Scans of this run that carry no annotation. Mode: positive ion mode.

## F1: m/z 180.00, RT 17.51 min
    [180.1717,1.00]

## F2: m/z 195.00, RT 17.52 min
    [51.0200,0.10]
    [65.0380,0.23]
    [69.0692,0.03]
    [77.0384,0.39]
    [93.0328,0.23]
    [95.0478,0.79]
    [121.0278,0.76]
    [123.0872,0.04]
    [139.0348,0.07]
    [149.0598,0.43]
    [163.0808,0.03]
    [167.0721,1.00]
    [177.0938,0.05]

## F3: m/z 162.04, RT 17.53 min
    [57.9329,0.10]
    [58.9431,0.06]
    [70.0647,0.02]
    [73.0281,1.00]
    [88.0794,0.05]
    [98.9598,0.14]
    [115.9614,0.12]
    [116.0717,0.45]
    [132.0798,0.06]
    [146.0940,0.07]

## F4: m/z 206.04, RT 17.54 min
    [73.0268,1.00]
    [150.0220,0.96]

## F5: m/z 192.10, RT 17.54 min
    [133.0622,1.00]

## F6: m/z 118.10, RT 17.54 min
    [57.9318,0.02]
    [58.0651,1.00]
    [58.9434,0.08]
    [59.0728,0.19]
    [59.9318,0.19]
    [61.9289,0.17]
    [71.9277,0.16]
    [72.9381,0.19]
    [76.9321,0.18]
    [87.9357,0.04]
    [89.9416,0.06]

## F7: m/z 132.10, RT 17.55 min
    [61.9302,0.04]
    [62.9288,1.00]
    [90.8991,0.07]
    [103.9571,0.16]
    [113.9545,0.03]

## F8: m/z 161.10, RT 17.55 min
    [55.9338,0.26]
    [91.0530,0.58]
    [128.0641,0.30]
    [145.0709,0.42]
    [146.0820,0.53]
    [146.0974,0.42]
    [161.1029,1.00]

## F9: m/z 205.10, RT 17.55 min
    [121.1063,0.60]
    [123.0782,0.91]
    [149.0250,1.00]

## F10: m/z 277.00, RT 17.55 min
    [135.9243,1.00]
    [183.0411,0.29]

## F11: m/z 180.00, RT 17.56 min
    [96.8953,0.86]
    [108.0839,1.00]

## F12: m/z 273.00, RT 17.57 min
    [161.0591,1.00]

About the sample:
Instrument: ABI Sciex 5600 TripleTOF
Preparation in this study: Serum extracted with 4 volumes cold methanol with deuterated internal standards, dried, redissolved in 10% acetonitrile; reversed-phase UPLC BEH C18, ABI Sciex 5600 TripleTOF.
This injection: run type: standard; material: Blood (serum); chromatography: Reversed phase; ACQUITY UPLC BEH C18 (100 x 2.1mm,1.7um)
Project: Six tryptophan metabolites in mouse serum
